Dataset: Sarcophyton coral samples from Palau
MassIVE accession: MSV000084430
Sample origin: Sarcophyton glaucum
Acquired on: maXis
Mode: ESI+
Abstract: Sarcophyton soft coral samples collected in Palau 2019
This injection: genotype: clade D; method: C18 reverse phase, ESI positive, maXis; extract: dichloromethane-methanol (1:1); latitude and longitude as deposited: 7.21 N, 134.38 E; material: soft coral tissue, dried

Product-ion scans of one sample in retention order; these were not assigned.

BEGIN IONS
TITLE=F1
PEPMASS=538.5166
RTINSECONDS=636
252.252 10
264.253 100
265.256 19
282.265 16
536.612 5
END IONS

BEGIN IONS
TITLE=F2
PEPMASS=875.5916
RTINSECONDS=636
132.073 3
259.080 4
287.078 3
305.090 9
323.102 17
324.098 4
379.169 3
397.175 2
763.461 3
806.613 6
807.623 4
812.599 3
813.604 3
815.569 10
816.569 6
871.671 2
872.626 57
873.629 40
875.592 100
END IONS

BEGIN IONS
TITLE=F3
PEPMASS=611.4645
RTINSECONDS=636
107.054 3
121.070 2
267.200 3
269.167 2
296.318 3
297.196 2
325.206 22
326.202 3
352.387 3
353.199 4
355.215 27
356.216 5
357.230 15
358.233 4
592.603 3
608.423 3
608.475 6
608.671 15
609.328 2
609.484 36
609.672 5
611.465 100
END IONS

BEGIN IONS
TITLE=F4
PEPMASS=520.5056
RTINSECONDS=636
252.256 16
256.246 5
264.253 100
265.256 20
282.266 13
500.477 4
501.476 5
502.492 5
517.339 6
517.374 10
518.363 5
518.450 14
520.507 5
END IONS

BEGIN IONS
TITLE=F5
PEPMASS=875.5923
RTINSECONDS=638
224.185 4
227.186 4
259.082 8
305.090 10
323.102 29
362.148 4
379.166 5
806.612 6
807.625 4
812.603 6
815.573 8
816.569 5
871.630 7
872.622 94
873.623 63
875.590 100
END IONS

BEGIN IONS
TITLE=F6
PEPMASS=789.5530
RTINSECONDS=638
207.080 1
235.079 2
279.072 7
280.079 1
297.083 4
383.363 1
548.388 1
565.289 1
617.404 2
618.410 1
674.466 2
677.426 6
678.431 3
729.535 7
730.534 5
731.543 1
785.551 2
786.052 7
786.584 22
787.054 2
787.592 16
789.550 100
END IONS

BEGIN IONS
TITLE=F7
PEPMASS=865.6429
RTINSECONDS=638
158.936 3
315.150 2
318.174 3
323.180 2
362.151 2
477.296 2
486.358 2
591.266 4
593.287 2
697.490 2
761.608 6
762.616 5
794.612 4
796.525 15
797.526 9
797.604 2
806.607 3
862.627 4
862.709 2
863.608 4
863.666 6
865.644 100
END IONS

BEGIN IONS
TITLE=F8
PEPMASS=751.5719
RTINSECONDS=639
147.090 1
184.051 1
203.156 1
307.289 1
361.263 5
362.267 2
392.285 1
469.311 3
470.318 1
709.527 1
748.610 1
749.577 1
751.571 100
END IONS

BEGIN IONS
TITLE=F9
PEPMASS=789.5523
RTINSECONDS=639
207.082 3
217.068 1
235.076 1
251.076 1
279.072 9
280.076 1
297.084 6
298.085 1
353.150 2
505.280 2
617.401 3
618.403 1
674.465 3
677.424 6
678.434 2
729.531 8
730.531 3
731.538 1
786.054 3
786.587 21
787.594 12
789.552 100
END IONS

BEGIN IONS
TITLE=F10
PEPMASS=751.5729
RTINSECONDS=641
361.265 2
469.309 3
470.315 1
749.578 1
751.573 100
END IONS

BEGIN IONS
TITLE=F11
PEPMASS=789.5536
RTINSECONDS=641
207.082 2
235.080 2
251.076 1
261.060 1
279.072 13
280.077 2
297.084 7
298.087 1
353.151 1
505.272 1
617.402 5
618.405 2
674.461 2
677.426 5
678.428 2
729.531 10
730.534 5
731.537 1
786.054 1
786.589 14
787.592 10
789.552 100
END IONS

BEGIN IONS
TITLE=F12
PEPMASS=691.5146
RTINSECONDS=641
147.091 2
369.343 2
374.294 4
438.296 6
465.248 3
467.258 2
577.366 9
578.373 4
579.384 13
580.387 4
630.543 9
631.546 2
688.553 3
689.498 40
691.514 100
END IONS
